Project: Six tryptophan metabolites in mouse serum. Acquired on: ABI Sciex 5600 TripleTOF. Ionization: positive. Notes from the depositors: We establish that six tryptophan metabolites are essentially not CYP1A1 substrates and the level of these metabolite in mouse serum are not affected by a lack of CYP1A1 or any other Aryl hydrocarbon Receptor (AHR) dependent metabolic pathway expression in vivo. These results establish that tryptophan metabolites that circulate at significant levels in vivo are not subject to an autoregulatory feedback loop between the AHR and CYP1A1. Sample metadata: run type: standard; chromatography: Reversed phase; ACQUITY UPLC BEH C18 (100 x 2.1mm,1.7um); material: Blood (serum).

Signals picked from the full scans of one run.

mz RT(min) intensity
271.9671 1.30 1.7e2
341.9127 1.30 1.7e2
422.8619 1.30 1.6e2
176.9504 1.30 1.5e2
269.9684 1.30 1.4e2
179.0168 1.30 1.3e2
114.9860 1.30 1.3e2
168.9159 1.30 1.2e2
104.9828 1.30 1.2e2
385.9269 1.30 1.2e2
116.9084 1.30 1.1e2
182.9416 1.30 1.1e2
228.9638 1.30 9.6e1
244.9349 1.30 9.5e1
137.5020 1.30 8.9e1
90.4828 1.30 8.8e1
173.0777 1.30 8.8e1
219.9493 1.30 8.2e1
319.0010 1.30 7.8e1
185.9214 1.30 5.2e1
338.8758 1.30 4.6e1
78.7777 1.34 4.4e2
180.9442 1.34 2.1e2
303.9534 1.34 1.6e2
186.9441 1.34 1.3e2
324.8749 1.34 9.0e1
146.4882 1.34 6.5e1
228.9284 1.34 6.4e1
106.9991 1.34 4.4e1
64.9859 1.34 3.8e1
101.0028 1.38 1.1e3
246.9314 1.38 7.7e2
240.9881 1.38 7.4e2
134.9556 1.38 6.3e2
373.8873 1.38 3.3e2
265.9314 1.38 1.6e2
365.8575 1.38 1.4e2
203.4520 1.38 1.4e2
327.8828 1.38 1.3e2
247.9642 1.38 1.2e2
